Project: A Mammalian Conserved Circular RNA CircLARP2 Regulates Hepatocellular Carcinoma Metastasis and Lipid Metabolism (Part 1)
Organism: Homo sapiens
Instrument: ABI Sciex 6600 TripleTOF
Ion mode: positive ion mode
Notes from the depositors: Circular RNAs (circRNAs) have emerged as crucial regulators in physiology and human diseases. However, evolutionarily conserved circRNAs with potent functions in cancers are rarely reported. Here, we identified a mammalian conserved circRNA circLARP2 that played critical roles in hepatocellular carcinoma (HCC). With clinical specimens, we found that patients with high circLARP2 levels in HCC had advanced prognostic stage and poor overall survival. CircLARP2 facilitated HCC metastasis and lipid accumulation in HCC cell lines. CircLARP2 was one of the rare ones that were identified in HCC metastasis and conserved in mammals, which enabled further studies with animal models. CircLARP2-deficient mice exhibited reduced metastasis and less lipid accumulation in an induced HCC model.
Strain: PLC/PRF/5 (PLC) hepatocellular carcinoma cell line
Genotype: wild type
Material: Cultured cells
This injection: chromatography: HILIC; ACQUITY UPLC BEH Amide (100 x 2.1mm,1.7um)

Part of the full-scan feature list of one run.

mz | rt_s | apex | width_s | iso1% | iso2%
1626.296 | 706 | 3.2e6 | 6 | - | -
311.257 | 706 | 2.6e6 | 14 | - | -
338.341 | 706 | 1.5e6 | 59 | - | -
833.649 | 707 | 1.4e7 | 13 | 56 | 18
838.628 | 707 | 1.3e7 | 6 | 57 | -
891.666 | 707 | 2.4e6 | 12 | - | -
740.557 | 708 | 6.0e6 | 6 | 48 | -
792.552 | 708 | 5.5e6 | 5 | 42 | -
1584.194 | 708 | 3.4e6 | 8 | - | -
602.586 | 708 | 1.3e6 | 5 | - | -
808.636 | 708 | 4.2e6 | 7 | - | -
1102.760 | 710 | 1.7e6 | 6 | 81 | -
804.589 | 711 | 1.6e7 | 7 | 53 | 17
807.635 | 711 | 8.4e6 | 8 | - | -
1120.770 | 711 | 7.3e6 | 6 | 64 | 21
822.597 | 711 | 7.3e6 | 7 | 69 | -
792.588 | 711 | 4.8e6 | 12 | 67 | -
616.602 | 711 | 2.7e6 | 6 | - | -
852.586 | 711 | 2.3e6 | 15 | - | -
1574.241 | 711 | 1.8e6 | 5 | - | -
522.596 | 712 | 3.8e6 | 6 | - | -
1142.753 | 712 | 3.5e6 | 6 | 80 | 34
738.539 | 712 | 2.4e6 | 8 | 38 | -
782.602 | 713 | 8.3e6 | 9 | 46 | -
767.576 | 713 | 2.5e6 | 13 | - | -
1152.796 | 713 | 2.5e6 | 7 | 69 | 26
821.621 | 713 | 2.2e6 | 11 | - | -
1174.777 | 713 | 1.5e6 | 5 | - | -
1402.155 | 713 | 1.4e6 | 5 | 59 | -
824.650 | 715 | 1.9e7 | 20 | 57 | -
264.268 | 715 | 1.7e7 | 6 | 18 | -
720.552 | 715 | 1.4e7 | 6 | 40 | 13
862.628 | 715 | 8.6e6 | 6 | 56 | -
530.529 | 715 | 8.4e6 | 6 | 45 | 8
579.534 | 715 | 7.9e6 | 6 | 34 | 9
1154.075 | 715 | 6.1e6 | 4 | 70 | 28
868.618 | 715 | 5.9e6 | 5 | 53 | -
759.571 | 715 | 5.7e6 | 8 | - | -
872.652 | 715 | 5.2e6 | 9 | 61 | -
844.607 | 715 | 4.3e6 | 15 | 49 | -
836.652 | 715 | 4.1e6 | 12 | 50 | -
615.495 | 715 | 3.9e6 | 8 | 41 | -
617.549 | 715 | 3.1e6 | 6 | 40 | -
282.279 | 715 | 3.0e6 | 11 | 25 | -
604.505 | 715 | 2.9e6 | 4 | 37 | -
798.597 | 715 | 2.6e6 | 7 | 45 | -
637.556 | 715 | 2.1e6 | 9 | - | -
808.580 | 715 | 1.9e6 | 13 | 56 | -
337.273 | 715 | 1.6e6 | 11 | - | -
576.506 | 715 | 1.5e6 | 9 | - | -
808.621 | 715 | 1.4e6 | 7 | - | -
518.529 | 715 | 1.4e6 | 5 | - | -
666.637 | 715 | 1.4e6 | 5 | - | -
853.590 | 715 | 1.3e6 | 9 | - | -
523.600 | 715 | 1.3e6 | 7 | - | -
742.535 | 715 | 1.2e6 | 8 | 59 | -
782.565 | 716 | 3.9e6 | 10 | 55 | -
819.603 | 716 | 2.4e6 | 6 | - | -
800.555 | 716 | 2.2e6 | 6 | 52 | -
1182.040 | 716 | 1.2e6 | 4 | - | -
641.511 | 717 | 2.5e6 | 6 | 41 | -
690.540 | 718 | 2.8e6 | 9 | 45 | -
776.555 | 718 | 1.7e6 | 9 | 45 | -
790.529 | 718 | 1.5e6 | 6 | - | -
636.555 | 719 | 2.3e6 | 9 | - | -
601.518 | 719 | 2.2e6 | 13 | 46 | -
613.554 | 719 | 1.9e6 | 11 | 44 | -
664.456 | 719 | 1.8e6 | 24 | - | -
1540.127 | 719 | 1.7e6 | 7 | 91 | -
706.537 | 719 | 1.4e6 | 23 | - | -
1466.117 | 719 | 1.3e6 | 5 | - | -
1524.133 | 719 | 1.2e6 | 5 | 127 | 99
764.637 | 720 | 8.3e6 | 6 | - | -
1514.111 | 720 | 7.3e6 | 8 | 85 | 55
805.638 | 720 | 5.6e6 | 19 | 26 | -
778.619 | 720 | 5.5e6 | 17 | - | -
1560.193 | 720 | 5.1e6 | 5 | 72 | 44
1500.134 | 720 | 4.3e6 | 8 | 97 | 41
1534.173 | 720 | 4.0e6 | 7 | 104 | 46
1586.211 | 720 | 3.3e6 | 5 | 62 | 35
794.565 | 720 | 3.2e6 | 9 | 45 | -
1506.151 | 720 | 2.1e6 | 9 | 54 | -
1494.941 | 720 | 2.0e6 | 6 | 106 | -
1362.857 | 720 | 2.0e6 | 8 | - | -
341.304 | 720 | 2.0e6 | 8 | - | -
766.646 | 720 | 1.5e6 | 6 | - | -
1544.173 | 720 | 1.5e6 | 6 | - | -
1542.172 | 720 | 1.4e6 | 2 | - | -
799.480 | 720 | 1.3e6 | 6 | - | -
1518.145 | 721 | 1.6e7 | 7 | 88 | 45
640.622 | 721 | 3.2e6 | 6 | 38 | -
819.657 | 721 | 1.2e6 | 9 | - | -
782.648 | 721 | 5.7e6 | 7 | 54 | 13
602.586 | 721 | 3.8e6 | 6 | 37 | -
837.689 | 721 | 3.5e6 | 7 | 50 | -
1134.785 | 721 | 3.5e6 | 6 | 55 | -
1548.193 | 721 | 3.1e6 | 9 | 106 | 50
1557.224 | 721 | 1.5e6 | 6 | 63 | -
1530.152 | 721 | 1.4e6 | 7 | - | -
822.598 | 722 | 8.7e6 | 10 | 47 | -
